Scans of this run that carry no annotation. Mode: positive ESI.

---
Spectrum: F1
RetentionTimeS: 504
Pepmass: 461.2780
mz_values: [132.0734, 269.0758, 337.1234, 186.1125, 444.3354, 355.1530, 125.0908, 175.0022, 376.3944, 333.2367, 356.1569, 376.3783, 178.1266, 251.1046, 388.1693, 417.1749, 307.1767, 304.2296]
intensity_values: [100, 82, 77, 73, 67, 62, 61, 58, 58, 50, 50, 50, 47, 45, 45, 45, 44, 42]

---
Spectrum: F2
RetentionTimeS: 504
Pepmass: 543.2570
mz_values: [543.2612, 405.1693, 428.2720, 357.1382, 431.2957, 149.0273, 443.2959, 319.1562, 367.2114, 310.1474, 143.1264, 207.0669, 408.6859, 351.2002, 227.1432, 367.1879, 218.0836, 277.1797]
intensity_values: [100, 34, 21, 20, 19, 17, 16, 15, 14, 14, 14, 14, 14, 13, 13, 13, 12, 12]

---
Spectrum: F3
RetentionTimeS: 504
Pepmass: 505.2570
mz_values: [505.2540, 166.1303, 446.2715, 465.2061, 259.0825, 417.3109, 149.0259, 189.1284, 331.1360, 411.3344, 423.1735, 464.2643, 441.1898, 273.1497, 328.9332, 344.0870, 360.6976, 139.0710]
intensity_values: [100, 52, 33, 33, 32, 29, 27, 27, 25, 25, 24, 23, 22, 22, 22, 22, 22, 20]

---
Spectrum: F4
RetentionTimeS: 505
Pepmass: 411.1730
mz_values: [241.1027, 189.0573, 149.0319, 295.1246, 297.0530, 320.2676, 320.2561, 72.0791, 173.1367, 355.1785, 375.2109, 389.1541, 297.0344, 275.1018, 371.1811, 91.0531, 321.1848, 109.1061]
intensity_values: [100, 80, 77, 60, 58, 57, 43, 41, 40, 39, 36, 34, 33, 33, 33, 32, 28, 28]

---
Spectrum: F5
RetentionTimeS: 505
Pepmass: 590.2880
mz_values: [227.1709, 407.3094, 277.1499, 573.4148, 585.3420, 248.1014, 348.2211, 99.0495, 349.2435, 391.1978, 529.3749, 174.1004, 355.1137, 320.7095, 346.2048, 398.0627, 449.2635, 307.1913]
intensity_values: [100, 69, 54, 50, 50, 48, 41, 40, 40, 40, 40, 39, 39, 37, 36, 36, 36, 35]

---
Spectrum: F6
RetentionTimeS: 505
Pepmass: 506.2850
mz_values: [506.2869, 463.2783, 261.1551, 273.1392, 221.0553, 100.1124, 239.0922, 332.1559, 279.1663, 215.0652, 408.1556, 397.2711, 446.2960, 387.1982, 479.2357, 233.1298, 490.3099, 416.2220]
intensity_values: [100, 50, 49, 40, 39, 37, 37, 30, 28, 27, 27, 26, 23, 22, 22, 21, 21, 21]

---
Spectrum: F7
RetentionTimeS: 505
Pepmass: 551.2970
mz_values: [352.9973, 121.0668, 499.2942, 465.2496, 289.2281, 469.0910, 533.3788, 254.1013, 321.1675, 408.1777, 433.0507, 466.3815, 369.1573, 178.0631, 105.0779, 129.0792, 247.0903, 407.3136]
intensity_values: [100, 94, 77, 65, 62, 56, 56, 53, 53, 49, 49, 47, 45, 43, 40, 40, 39, 39]

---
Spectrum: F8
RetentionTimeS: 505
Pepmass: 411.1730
mz_values: [149.0261, 207.0708, 355.0822, 329.2195, 297.0355, 189.0563, 320.2725, 275.2112, 312.2553, 297.0462, 288.0143, 370.1736, 371.2279, 175.1196, 202.0860, 210.0909, 371.1860, 343.2260]
intensity_values: [100, 62, 61, 60, 59, 54, 52, 45, 45, 43, 38, 38, 38, 34, 30, 30, 30, 28]

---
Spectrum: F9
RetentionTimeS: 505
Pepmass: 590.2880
mz_values: [573.3002, 544.3192, 497.2683, 519.2949, 191.1036, 228.1589, 528.7959, 531.2479, 89.0599, 437.1490, 363.1884, 423.2032, 558.3192, 479.3959, 149.0249, 399.1696, 508.1275, 274.1912]
intensity_values: [100, 59, 56, 49, 43, 42, 39, 39, 38, 38, 36, 34, 32, 31, 30, 30, 30, 29]

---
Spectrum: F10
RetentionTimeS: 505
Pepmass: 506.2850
mz_values: [178.1412, 318.2484, 100.1162, 245.1965, 207.0659, 337.1091, 361.0865, 459.3003, 100.1110, 383.2015, 405.2284, 148.0417, 234.1194, 456.3998, 325.2144, 143.0745, 313.0414, 179.1451]
intensity_values: [100, 83, 80, 73, 64, 62, 61, 58, 55, 55, 52, 50, 48, 48, 47, 45, 45, 42]

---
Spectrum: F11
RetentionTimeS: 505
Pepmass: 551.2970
mz_values: [441.7478, 312.0856, 469.0779, 516.2494, 413.1214, 207.0674, 507.1460, 534.2767, 133.0842, 379.1828, 300.9515, 235.1381, 533.2615, 367.1365, 89.0591, 492.2903, 248.1962, 337.2846]
intensity_values: [100, 50, 50, 48, 47, 39, 34, 33, 33, 32, 31, 30, 30, 30, 29, 28, 26, 26]

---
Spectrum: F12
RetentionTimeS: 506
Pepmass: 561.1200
mz_values: [149.0238, 149.0321, 207.0649, 254.1488, 141.0958, 189.0530, 339.0887, 473.3137, 503.2364, 383.1564, 546.4553, 455.1603, 543.2631, 265.1180, 401.6964, 491.2985, 504.1591, 378.2570]
intensity_values: [100, 33, 21, 20, 16, 15, 15, 15, 13, 11, 11, 10, 10, 10, 10, 9, 9, 9]

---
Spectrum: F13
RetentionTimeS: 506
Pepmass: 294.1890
mz_values: [146.0870, 247.1384, 79.0580, 211.0898, 267.2371, 133.1087, 261.0517, 244.1622, 194.1066, 120.0953, 121.1036, 173.1269, 188.8030, 125.1381, 277.2238, 211.1003, 141.0833, 105.0692]
intensity_values: [100, 89, 72, 68, 61, 58, 54, 49, 45, 43, 43, 43, 43, 42, 42, 41, 41, 39]

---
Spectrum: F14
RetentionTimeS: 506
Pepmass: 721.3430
mz_values: [675.1349, 676.1507, 721.3449, 617.1012, 677.1359, 411.0421, 689.2802, 209.0753, 676.1204, 338.1480, 91.0578, 617.0692, 219.1816, 207.0747, 608.3892, 385.1356, 497.2922, 538.2590]
intensity_values: [100, 79, 68, 24, 12, 10, 9, 9, 8, 8, 7, 7, 7, 7, 7, 6, 6, 6]

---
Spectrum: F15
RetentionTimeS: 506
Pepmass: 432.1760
mz_values: [245.1550, 351.2571, 391.2040, 216.0711, 333.2265, 131.0679, 235.1419, 375.2238, 105.0336, 293.1414, 350.1625, 350.2424, 263.1216, 196.0816, 373.1757, 132.0554, 265.1313, 316.2370]
intensity_values: [100, 100, 95, 92, 88, 83, 82, 73, 70, 70, 64, 64, 62, 61, 53, 52, 50, 50]

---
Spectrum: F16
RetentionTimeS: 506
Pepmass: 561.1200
mz_values: [149.0286, 149.0201, 309.0925, 150.0299, 121.0317, 109.0376, 227.1880, 207.0641, 544.2813, 521.2665, 189.0595, 487.2599, 133.0855, 192.1460, 174.1471, 305.1663, 355.0762, 263.1323]
intensity_values: [100, 81, 25, 22, 22, 19, 18, 17, 17, 16, 15, 15, 13, 12, 12, 12, 12, 11]

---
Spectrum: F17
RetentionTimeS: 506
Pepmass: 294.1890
mz_values: [133.1074, 224.1162, 191.1091, 252.1206, 294.1848, 225.1342, 179.1123, 199.0273, 151.0406, 227.1108, 166.0839, 251.1662, 224.1515, 261.1205, 147.0877, 103.0523, 142.0855, 199.0372]
intensity_values: [100, 70, 57, 57, 54, 50, 48, 47, 47, 45, 45, 41, 39, 39, 36, 32, 32, 31]

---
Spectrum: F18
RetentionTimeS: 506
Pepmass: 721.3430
mz_values: [675.1473, 676.1429, 617.1025, 676.1674, 618.0891, 661.7250, 587.2468, 267.1118, 619.6137, 451.0862, 547.3769, 140.0666, 183.0973, 265.1270, 311.2699, 212.9427, 283.0994, 673.3179]
intensity_values: [100, 36, 24, 16, 12, 8, 7, 7, 7, 6, 6, 6, 6, 6, 6, 5, 5, 5]

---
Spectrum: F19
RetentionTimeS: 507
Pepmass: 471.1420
mz_values: [297.0409, 355.0783, 149.0246, 189.0597, 355.0921, 339.0934, 207.0578, 189.0505, 430.1975, 207.0709, 298.0396, 356.0769, 149.0340, 248.0958, 332.1793, 356.1016, 149.0137, 190.1176]
intensity_values: [100, 78, 67, 52, 47, 40, 37, 28, 23, 17, 16, 15, 15, 15, 14, 13, 13, 11]

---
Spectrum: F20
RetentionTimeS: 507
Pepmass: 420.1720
mz_values: [379.2175, 209.0758, 159.0889, 320.8180, 178.0713, 127.0812, 219.1462, 338.2522, 333.1534, 234.1547, 265.1964, 331.1245, 339.2237, 359.2978, 362.2405, 341.2813, 358.2831, 298.1242]
intensity_values: [100, 43, 22, 13, 12, 12, 11, 10, 10, 9, 9, 9, 9, 9, 9, 8, 8, 8]

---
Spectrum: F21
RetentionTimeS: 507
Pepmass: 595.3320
mz_values: [269.1521, 121.0636, 475.4158, 121.0707, 89.0602, 122.0691, 123.0404, 435.2404, 119.0490, 131.0825, 105.0729, 165.0885, 225.1329, 241.1564, 367.1723, 432.1278, 478.1334, 484.1939]
intensity_values: [100, 63, 63, 54, 51, 46, 46, 40, 40, 37, 35, 35, 35, 33, 31, 31, 31, 30]

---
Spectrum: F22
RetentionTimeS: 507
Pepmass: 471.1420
mz_values: [149.0260, 355.0807, 189.0593, 297.0456, 207.0713, 207.0639, 189.0514, 161.1023, 282.0637, 190.0564, 247.0930, 430.1960, 247.1773, 349.1170, 430.1758, 297.0328, 325.2219, 413.1443]
intensity_values: [100, 75, 57, 40, 38, 32, 26, 25, 21, 20, 17, 17, 17, 16, 15, 13, 13, 12]

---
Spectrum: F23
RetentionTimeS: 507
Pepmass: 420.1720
mz_values: [379.2314, 379.2171, 231.1416, 403.3003, 223.0807, 147.1278, 237.1494, 380.2362, 279.1589, 380.2244, 121.1063, 110.1005, 228.1744, 289.1648, 384.1897, 207.0684, 283.1664, 380.1773]
intensity_values: [100, 38, 21, 16, 15, 13, 13, 13, 13, 11, 11, 10, 10, 10, 10, 10, 9, 9]

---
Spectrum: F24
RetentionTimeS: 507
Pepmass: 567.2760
mz_values: [325.1394, 529.3617, 344.1945, 524.8063, 241.1259, 157.0968, 509.2743, 395.2447, 230.0547, 379.2560, 385.1864, 507.3434, 288.1068, 302.7560, 281.0407, 463.2899, 521.3077, 266.1856]
intensity_values: [100, 97, 94, 92, 79, 77, 69, 68, 65, 65, 65, 61, 60, 60, 58, 58, 56, 53]

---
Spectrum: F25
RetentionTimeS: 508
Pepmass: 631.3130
mz_values: [243.1951, 536.2310, 133.0864, 500.1970, 494.7888, 161.0962, 207.1422, 555.1539, 574.0265, 413.2470, 433.2538, 614.4185, 566.2880, 207.0596, 383.1015, 436.1433, 511.7185, 602.8166]
intensity_values: [100, 98, 95, 92, 70, 63, 58, 58, 58, 55, 55, 55, 53, 50, 50, 50, 50, 50]

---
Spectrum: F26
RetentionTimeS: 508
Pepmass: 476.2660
mz_values: [394.1104, 379.0964, 395.1195, 417.2510, 353.0847, 460.2438, 349.2411, 413.1560, 458.2605, 299.1309, 137.0684, 371.1400, 261.1457, 353.8438, 395.2249, 219.0710, 354.0181, 258.0618]
intensity_values: [100, 72, 58, 58, 55, 51, 49, 49, 49, 42, 41, 40, 39, 38, 38, 38, 37, 35]

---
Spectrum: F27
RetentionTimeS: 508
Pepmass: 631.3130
mz_values: [614.2498, 320.1198, 137.0610, 349.1271, 140.0687, 431.3142, 367.2198, 389.1933, 391.1279, 353.1319, 376.2107, 573.2705, 348.8003, 433.1686, 613.3746, 411.1198, 152.0755, 196.1357]
intensity_values: [100, 97, 90, 88, 83, 78, 76, 76, 69, 68, 68, 66, 61, 56, 56, 54, 53, 53]

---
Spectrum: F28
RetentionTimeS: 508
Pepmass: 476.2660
mz_values: [476.2645, 394.1124, 389.3039, 416.2593, 417.2714, 367.1460, 458.3208, 321.3067, 291.1435, 150.1096, 399.2929, 446.7693, 459.3145, 263.1758, 333.1000, 419.1860, 55.0569, 241.1075]
intensity_values: [100, 75, 48, 44, 37, 36, 34, 30, 28, 28, 26, 26, 26, 25, 24, 23, 23, 23]

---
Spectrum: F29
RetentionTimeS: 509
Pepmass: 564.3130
mz_values: [564.3073, 546.2891, 265.1477, 81.0723, 200.1104, 347.1498, 534.1784, 171.1170, 210.0930, 402.2100, 534.2242, 207.0716, 316.3486, 332.1875, 497.2368, 519.2651, 506.2590, 258.0566]
intensity_values: [100, 66, 63, 53, 46, 38, 37, 36, 34, 34, 34, 33, 32, 32, 32, 32, 30, 29]

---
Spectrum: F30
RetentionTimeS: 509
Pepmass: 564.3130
mz_values: [564.3046, 296.1770, 419.2937, 506.2566, 223.1064, 347.8281, 446.1669, 212.0995, 294.1617, 89.0665, 393.2310, 165.1320, 436.2469, 308.2620, 380.0371, 529.3235, 364.2506, 490.2821]
intensity_values: [100, 43, 42, 42, 41, 31, 31, 26, 26, 24, 23, 22, 22, 21, 21, 21, 20, 19]

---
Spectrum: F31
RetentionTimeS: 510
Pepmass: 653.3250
mz_values: [653.3234, 207.0640, 265.1082, 207.0756, 635.3364, 514.0499, 432.2332, 332.1743, 414.9264, 554.3503, 179.0734, 505.3381, 485.1629, 521.2961, 553.3569, 187.0776, 354.1783, 454.1123]
intensity_values: [100, 21, 15, 15, 14, 13, 12, 11, 11, 11, 10, 10, 10, 8, 8, 8, 8, 8]

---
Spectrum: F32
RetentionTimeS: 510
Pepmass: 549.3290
mz_values: [355.1808, 251.1781, 281.8462, 100.1166, 250.1813, 386.7110, 416.1987, 487.3281, 116.0858, 500.9881, 177.0905, 251.0899, 123.0472, 489.3367, 162.0888, 261.1322, 328.1908, 332.1353]
intensity_values: [100, 88, 86, 78, 77, 77, 75, 75, 68, 63, 60, 60, 57, 57, 55, 55, 55, 55]

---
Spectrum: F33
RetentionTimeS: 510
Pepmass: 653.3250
mz_values: [653.3293, 275.0923, 342.1979, 93.0777, 445.2620, 505.3412, 523.1526, 635.3658, 149.0270, 178.1248, 531.0322, 237.1220, 355.0956, 197.1194, 344.2029, 586.8009, 209.1142, 370.1042]
intensity_values: [100, 21, 16, 15, 15, 14, 13, 12, 11, 11, 11, 10, 10, 10, 10, 10, 9, 9]

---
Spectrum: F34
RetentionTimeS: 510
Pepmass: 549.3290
mz_values: [549.3240, 487.3105, 212.1331, 407.2453, 515.3465, 380.1588, 224.9763, 323.1363, 265.1083, 303.1179, 99.0864, 321.1343, 324.0934, 532.4186, 223.0983, 246.1405, 292.1923, 299.0944]
intensity_values: [100, 51, 46, 30, 25, 24, 21, 20, 18, 18, 17, 16, 16, 16, 15, 15, 14, 14]

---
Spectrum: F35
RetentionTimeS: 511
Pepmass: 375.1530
mz_values: [105.0350, 283.1348, 255.1355, 177.0970, 175.0391, 265.1186, 173.0663, 173.0557, 205.0860, 123.0921, 175.0467, 109.1111, 284.1383, 69.0342, 106.0412, 265.1273, 129.0184, 145.0665]
intensity_values: [100, 68, 17, 17, 13, 12, 11, 11, 10, 8, 8, 8, 8, 7, 6, 6, 5, 5]

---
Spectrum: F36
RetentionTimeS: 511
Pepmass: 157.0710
mz_values: [141.0693, 142.0768, 128.0617, 115.0560, 141.0819, 142.0862, 127.0593, 129.0744, 115.0501, 116.0611, 105.0802, 91.0533, 127.0514, 140.0668, 143.0805, 116.0723, 103.0575, 153.0778]
intensity_values: [100, 44, 29, 24, 20, 13, 11, 11, 10, 8, 5, 4, 4, 4, 3, 3, 3, 3]

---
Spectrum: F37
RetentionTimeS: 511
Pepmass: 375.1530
mz_values: [105.0341, 283.1322, 175.0422, 284.1387, 255.1390, 265.1308, 173.0649, 249.1604, 159.0829, 256.1446, 329.2007, 335.1429, 255.1564, 77.0369, 331.2959, 169.0495, 177.0925, 205.0805]
intensity_values: [100, 88, 52, 32, 30, 26, 25, 13, 12, 11, 10, 10, 9, 9, 8, 8, 8, 8]

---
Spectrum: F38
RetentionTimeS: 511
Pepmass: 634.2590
mz_values: [593.2478, 593.2311, 425.0632, 281.1298, 376.1600, 492.9212, 594.2606, 207.0663, 362.1734, 259.0286, 123.0799, 414.2392, 553.2198, 601.3745, 266.1962, 505.2677, 587.3420, 215.0270]
intensity_values: [100, 44, 41, 35, 32, 29, 28, 26, 26, 23, 22, 21, 21, 21, 20, 19, 19, 18]

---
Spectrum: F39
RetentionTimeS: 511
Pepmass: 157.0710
mz_values: [141.0709, 142.0779, 128.0637, 115.0555, 127.0569, 116.0560, 129.0739, 154.0834, 72.9392, 116.0657, 105.0732, 65.0386, 126.0408, 89.0376, 91.0567, 118.0636, 131.0878, 129.0679]
intensity_values: [100, 54, 28, 14, 9, 5, 4, 4, 4, 3, 3, 2, 2, 2, 2, 2, 2, 2]

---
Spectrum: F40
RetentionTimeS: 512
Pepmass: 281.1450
mz_values: [119.0879, 147.1172, 175.1147, 203.1089, 105.0698, 213.1649, 203.1165, 131.0857, 210.1277, 95.0820, 170.1052, 225.1181, 145.1091, 175.0809, 203.0505, 240.1382, 224.2085, 239.1614]
intensity_values: [100, 52, 42, 37, 30, 26, 23, 19, 19, 19, 18, 17, 16, 16, 15, 15, 15, 15]

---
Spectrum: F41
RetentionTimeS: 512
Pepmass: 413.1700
mz_values: [290.1345, 291.1362, 119.0854, 161.9679, 163.9696, 189.0543, 297.0320, 162.9702, 189.0647, 151.0803, 149.0214, 297.0476, 331.1537, 289.1280, 338.8007, 107.0727, 395.1595, 81.0720]
intensity_values: [100, 61, 46, 35, 25, 21, 20, 18, 17, 15, 13, 13, 13, 12, 12, 12, 12, 11]

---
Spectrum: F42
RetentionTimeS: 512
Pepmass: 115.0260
mz_values: [89.0368, 89.0415, 75.0140, 112.9522, 73.0059, 86.0153, 108.0686, 75.0074, 93.0077]
intensity_values: [100, 97, 41, 25, 21, 18, 17, 16, 16]

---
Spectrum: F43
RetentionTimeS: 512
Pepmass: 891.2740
mz_values: [891.2717, 746.8407, 265.1083, 803.8627, 618.2327, 453.8757, 804.1476, 666.3795, 627.3273, 678.1307, 807.0718, 294.1368, 229.0476, 879.7724, 192.1145, 479.1607, 625.2043, 703.2310]
intensity_values: [100, 5, 4, 3, 3, 3, 3, 2, 2, 2, 2, 2, 2, 2, 2, 2, 2, 2]

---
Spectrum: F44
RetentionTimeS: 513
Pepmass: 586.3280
mz_values: [504.3093, 504.2889, 149.0371, 133.0666, 305.1525, 539.2959, 396.6765, 545.2897, 335.1342, 243.2100, 313.1771, 347.1812, 443.2155, 162.0470, 221.1301, 233.1139, 459.2082, 469.3000]
intensity_values: [100, 63, 52, 51, 51, 50, 49, 49, 40, 38, 36, 36, 36, 34, 33, 33, 33, 33]

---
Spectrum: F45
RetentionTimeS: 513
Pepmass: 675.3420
mz_values: [675.3420, 593.2460, 594.2569, 425.0784, 594.2293, 256.8705, 593.2194, 616.3355, 207.0670, 327.1617, 268.1752, 666.3485, 149.0261, 623.3095, 425.0586, 313.1918, 563.7677, 639.3275]
intensity_values: [100, 83, 27, 23, 19, 17, 15, 13, 13, 12, 12, 12, 11, 11, 10, 10, 10, 10]

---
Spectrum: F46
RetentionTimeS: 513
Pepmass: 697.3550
mz_values: [697.3448, 579.5085, 486.2637, 409.2480, 317.1503, 311.1274, 610.8083, 668.8644, 493.7780, 313.0927, 371.7056, 441.4770, 685.3686, 688.9390, 511.1664, 518.2477, 598.3754, 661.4146]
intensity_values: [100, 20, 14, 13, 13, 11, 11, 10, 10, 9, 9, 9, 9, 9, 8, 8, 8, 8]

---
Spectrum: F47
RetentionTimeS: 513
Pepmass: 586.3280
mz_values: [504.3043, 586.3253, 505.2991, 499.9752, 279.1956, 277.1242, 546.2504, 545.2906, 584.3090, 412.3278, 535.3301, 363.1876, 541.2985, 149.0263, 508.3726, 458.2180, 527.2742, 207.0653]
intensity_values: [100, 38, 27, 26, 25, 24, 24, 22, 20, 19, 19, 16, 15, 14, 14, 14, 14, 13]

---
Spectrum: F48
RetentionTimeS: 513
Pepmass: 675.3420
mz_values: [675.3467, 593.2442, 391.3086, 311.1352, 593.2669, 594.2620, 594.3970, 587.1603, 185.9897, 215.0977, 345.1324, 521.5501, 610.7819, 425.0645, 332.1359, 593.3755, 537.8270, 263.1351]
intensity_values: [100, 19, 13, 10, 9, 9, 8, 7, 6, 6, 6, 5, 5, 5, 5, 5, 4, 4]

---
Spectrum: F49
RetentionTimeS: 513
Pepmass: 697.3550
mz_values: [556.3169, 265.1100, 227.1081, 237.1099, 509.2416, 610.9581, 321.1880, 471.6995, 624.3067, 239.1413, 353.1626, 456.2688, 443.2115, 283.1742, 608.7364, 669.3337, 679.0336, 409.2565]
intensity_values: [100, 98, 79, 77, 71, 69, 65, 65, 65, 63, 63, 63, 62, 54, 54, 54, 54, 52]

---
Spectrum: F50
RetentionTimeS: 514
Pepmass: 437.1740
mz_values: [287.2767, 287.1145, 355.1289, 396.2262, 219.1749, 275.0895, 419.2744, 239.1103, 274.2261, 320.1666, 340.1678, 396.2424, 219.1020, 420.1951, 287.1269, 394.8102, 101.0650, 219.1826]
intensity_values: [100, 95, 81, 80, 80, 77, 75, 72, 70, 70, 70, 70, 69, 69, 67, 66, 58, 58]

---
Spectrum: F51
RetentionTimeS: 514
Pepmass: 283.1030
mz_values: [105.0372, 177.0907, 105.0313, 266.1866, 77.0369, 212.1178, 107.0898, 109.0952, 117.0329, 202.1381, 135.0421, 170.0615, 169.1035, 95.0840, 201.2114, 109.1032, 135.0777, 158.1035]
intensity_values: [100, 99, 75, 69, 51, 48, 42, 42, 41, 41, 40, 36, 35, 32, 32, 30, 30, 28]

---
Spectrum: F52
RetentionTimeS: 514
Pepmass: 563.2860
mz_values: [379.2068, 189.1490, 389.2650, 506.0828, 488.2665, 321.1196, 423.1975, 517.2629, 271.0348, 545.3361, 310.1025, 209.1235, 524.7888, 349.0987, 508.2429, 231.1216, 446.2944, 488.3607]
intensity_values: [100, 53, 49, 44, 41, 36, 36, 34, 30, 29, 29, 28, 28, 27, 27, 25, 25, 25]

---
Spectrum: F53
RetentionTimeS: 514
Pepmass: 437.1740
mz_values: [219.1781, 213.0374, 341.1903, 355.1206, 249.0073, 337.2117, 355.1405, 339.2021, 263.1634, 160.0944, 304.1195, 238.1815, 269.1051, 331.1609, 385.2884, 288.2021, 242.9989, 237.1738]
intensity_values: [100, 25, 21, 20, 15, 14, 14, 13, 13, 13, 12, 12, 12, 11, 11, 11, 10, 10]

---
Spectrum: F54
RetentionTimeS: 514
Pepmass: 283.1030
mz_values: [105.0311, 223.1178, 105.0395, 266.1987, 177.0957, 135.1153, 269.1310, 138.1095, 183.1043, 213.1520, 198.1302, 239.1624, 109.0970, 266.0216, 219.1317, 241.1233, 77.0400, 149.0953]
intensity_values: [100, 71, 65, 64, 53, 52, 48, 46, 41, 41, 38, 36, 35, 34, 31, 31, 31, 31]

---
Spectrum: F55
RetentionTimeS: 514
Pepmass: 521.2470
mz_values: [521.2404, 475.2488, 281.1310, 368.2311, 165.0528, 253.1067, 485.2589, 409.1307, 193.1342, 389.2206, 347.2608, 417.2849, 432.3705, 504.2740, 141.0156, 355.0232, 379.1450, 462.1136]
intensity_values: [100, 27, 22, 21, 19, 18, 18, 18, 17, 17, 16, 16, 16, 16, 15, 15, 15, 15]

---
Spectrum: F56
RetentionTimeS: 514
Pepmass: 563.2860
mz_values: [501.2554, 365.1656, 334.2224, 393.2307, 207.0461, 395.2102, 319.1308, 265.1124, 503.3281, 318.1317, 323.1363, 199.1812, 210.0798, 460.2990, 545.2985, 444.3074, 440.2054, 129.0923]
intensity_values: [100, 94, 87, 79, 62, 62, 52, 44, 44, 41, 41, 38, 38, 38, 38, 37, 35, 34]

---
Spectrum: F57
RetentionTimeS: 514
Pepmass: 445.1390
mz_values: [304.1904, 277.1479, 289.1451, 119.0937, 263.1339, 337.2039, 363.0351, 399.1916, 288.2081, 305.1056, 364.3372, 292.0825, 335.1257, 237.2276, 387.1255, 362.8466, 346.2818, 223.1094]
intensity_values: [100, 95, 93, 77, 60, 55, 52, 43, 42, 41, 41, 37, 37, 36, 36, 35, 34, 33]

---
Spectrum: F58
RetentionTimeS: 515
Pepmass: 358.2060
mz_values: [219.1721, 179.0836, 181.0667, 317.2660, 262.2239, 358.2006, 245.1030, 221.1351, 295.1222, 341.2218, 242.1637, 179.0462, 171.9750, 313.2264, 317.1687, 125.0240, 127.9965, 169.0629]
intensity_values: [100, 22, 17, 15, 14, 13, 13, 12, 12, 11, 10, 10, 9, 9, 9, 8, 8, 8]

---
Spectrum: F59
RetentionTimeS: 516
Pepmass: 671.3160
mz_values: [671.3226, 324.2104, 284.1176, 626.4191, 155.0902, 549.2811, 251.1587, 643.3260, 343.1531, 281.1512, 485.9572, 481.6631, 621.5034, 346.1601, 587.2816, 183.0557, 305.1009, 421.1280]
intensity_values: [100, 14, 11, 11, 10, 9, 8, 8, 7, 7, 7, 6, 6, 6, 6, 6, 6, 6]

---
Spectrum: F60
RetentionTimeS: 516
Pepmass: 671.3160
mz_values: [252.1273, 343.1287, 351.1862, 555.4453, 267.1273, 622.0571, 643.3320, 311.1307, 355.6692, 464.9341, 483.3271, 183.0988, 267.0599, 254.1583, 340.1930, 422.2638, 155.0716, 631.2841]
intensity_values: [100, 83, 59, 59, 53, 50, 43, 42, 42, 37, 37, 36, 35, 34, 34, 34, 33, 31]

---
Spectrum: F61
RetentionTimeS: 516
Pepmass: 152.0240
mz_values: [124.9656, 108.0857, 80.0572, 70.9935, 67.0194, 59.0727, 69.9921, 69.9978, 82.0623, 118.0648, 99.9513, 107.0724, 101.9548, 116.0587, 117.0700, 102.0450, 98.9594, 97.9535]
intensity_values: [100, 68, 63, 61, 47, 45, 43, 43, 43, 37, 29, 27, 26, 26, 26, 24, 23, 22]

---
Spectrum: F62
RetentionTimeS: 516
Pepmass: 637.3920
mz_values: [637.3871, 288.2401, 311.6653, 552.0295, 489.2672, 621.4170, 179.0977, 478.2188, 236.1234, 421.2671, 299.1009, 537.2203, 348.1526, 509.7517, 265.1066, 111.0108, 136.0527, 561.2682]
intensity_values: [100, 62, 48, 47, 42, 41, 40, 36, 33, 31, 31, 28, 26, 26, 25, 24, 23, 23]

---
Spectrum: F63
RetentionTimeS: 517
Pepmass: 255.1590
mz_values: [214.1215, 185.1223, 200.1072, 156.0983, 226.1188, 185.1157, 149.1302, 123.1180, 107.0849, 81.0686, 93.0718, 115.0570, 186.0871, 119.0892, 184.1159, 163.1507, 111.1258, 171.1130]
intensity_values: [100, 95, 72, 67, 54, 47, 34, 32, 28, 25, 24, 22, 21, 21, 21, 18, 17, 17]

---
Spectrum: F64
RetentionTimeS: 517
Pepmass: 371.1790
mz_values: [191.1434, 219.1357, 251.1665, 135.1170, 135.0894, 149.0985, 247.1292, 233.1567, 163.1454, 231.1035, 163.1122, 223.1670, 192.1441, 173.1298, 147.1173, 125.0047, 137.0971, 201.1259]
intensity_values: [100, 80, 59, 25, 25, 23, 18, 17, 17, 14, 13, 13, 12, 11, 11, 10, 10, 9]

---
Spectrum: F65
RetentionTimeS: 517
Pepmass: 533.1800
mz_values: [229.0552, 229.0417, 207.0647, 208.0687, 418.2275, 230.0463, 340.2102, 473.2543, 473.3706, 516.3112, 265.1181, 477.1267, 473.2229, 168.0782, 327.1454, 372.1932, 149.0215, 496.7503]
intensity_values: [100, 59, 32, 9, 8, 7, 6, 5, 5, 5, 5, 5, 5, 4, 4, 4, 4, 4]

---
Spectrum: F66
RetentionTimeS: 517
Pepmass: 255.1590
mz_values: [214.1287, 200.0998, 241.1015, 214.1166, 186.0913, 200.1189, 93.0715, 185.1296, 205.2043, 184.1105, 135.1242, 185.1138, 107.0933, 109.1011, 212.1024, 211.1313, 227.1653, 107.0814]
intensity_values: [100, 83, 61, 59, 54, 52, 48, 47, 43, 38, 31, 30, 29, 28, 25, 23, 22, 21]

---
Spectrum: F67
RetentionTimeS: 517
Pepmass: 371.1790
mz_values: [191.1441, 219.1375, 135.1168, 251.1616, 251.1730, 173.1329, 163.1443, 223.1670, 163.1514, 192.1620, 205.1184, 131.0876, 252.1701, 315.0516, 233.1511, 123.0818, 224.1762, 331.1608]
intensity_values: [100, 78, 31, 30, 24, 18, 16, 12, 11, 10, 10, 9, 8, 8, 8, 8, 8, 8]

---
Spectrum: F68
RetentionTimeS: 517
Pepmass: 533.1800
mz_values: [229.0486, 207.0657, 230.0529, 367.1652, 279.1575, 149.0277, 417.1217, 477.1416, 231.1391, 452.1219, 149.0215, 505.0367, 332.8048, 449.1848, 471.6619, 395.1914, 275.1673, 171.0058]
intensity_values: [100, 22, 14, 5, 4, 4, 4, 4, 4, 4, 3, 3, 3, 3, 3, 3, 2, 2]

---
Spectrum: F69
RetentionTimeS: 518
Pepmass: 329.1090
mz_values: [159.0438, 105.0346, 241.1206, 163.0762, 131.0494, 312.3271, 199.0727, 202.1285, 119.0890, 207.1231, 312.2614, 125.1100, 197.1318, 289.1615, 246.0960, 106.0852, 223.1130, 223.1230]
intensity_values: [100, 35, 24, 20, 17, 13, 13, 13, 12, 11, 10, 9, 9, 9, 8, 8, 8, 8]

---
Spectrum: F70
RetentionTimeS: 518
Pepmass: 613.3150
mz_values: [368.1292, 343.1372, 567.3544, 390.9843, 400.2267, 559.3779, 117.0735, 175.1394, 274.1552, 469.2983, 534.4141, 444.2133, 350.1898, 435.1759, 531.2076, 160.0828, 212.9658, 584.2767]
intensity_values: [100, 98, 97, 94, 73, 66, 61, 60, 60, 58, 58, 55, 53, 53, 52, 50, 50, 50]

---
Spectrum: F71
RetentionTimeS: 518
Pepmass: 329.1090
mz_values: [105.0338, 241.1249, 159.0467, 131.0488, 223.1178, 163.0754, 106.0440, 159.0588, 107.0833, 223.1088, 77.0383, 271.2199, 282.1396, 168.0947, 241.0836, 99.0767, 198.0854, 149.0952]
intensity_values: [100, 82, 78, 54, 36, 30, 27, 26, 25, 25, 18, 18, 17, 17, 16, 16, 16, 15]

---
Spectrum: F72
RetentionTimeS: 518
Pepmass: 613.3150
mz_values: [305.0883, 604.7606, 117.0914, 596.3237, 578.3694, 221.1251, 169.8281, 382.2005, 425.1211, 99.9960, 509.9550, 125.0970, 364.6908, 595.3007, 573.4370, 380.0557, 525.8688, 554.7213]
intensity_values: [100, 72, 63, 61, 42, 37, 36, 36, 36, 34, 34, 32, 32, 32, 31, 30, 30, 30]

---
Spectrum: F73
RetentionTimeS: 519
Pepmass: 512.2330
mz_values: [259.1144, 195.1496, 133.0860, 105.0675, 195.0686, 278.1440, 380.2490, 422.0874, 415.2522, 427.6986, 469.2865, 266.1229, 268.0477, 343.1457, 109.1085, 453.3158, 471.0970, 318.2381]
intensity_values: [100, 93, 91, 59, 57, 56, 55, 48, 46, 46, 46, 45, 45, 45, 44, 44, 41, 40]

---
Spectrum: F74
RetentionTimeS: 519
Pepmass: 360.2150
mz_values: [321.2645, 241.1232, 84.0580, 150.0310, 105.0324, 166.1276, 189.1366, 175.1111, 288.1291, 159.0376, 346.1879, 164.1167, 275.9194, 332.2427, 111.0073, 226.1023, 261.1946, 79.0569]
intensity_values: [100, 59, 52, 46, 42, 41, 41, 40, 40, 36, 35, 34, 31, 30, 27, 27, 27, 26]

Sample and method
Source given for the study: cover crops
Study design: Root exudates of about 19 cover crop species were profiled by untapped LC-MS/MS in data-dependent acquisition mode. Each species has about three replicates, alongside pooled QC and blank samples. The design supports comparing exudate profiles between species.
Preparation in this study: Root exudates analyzed by UPLC coupled to Xevo G2-XS Q-TOF mass spectrometer in fast DDA mode.
Material: root exudate
Title: CoverCrop RootExudates LCMS/MS DDA
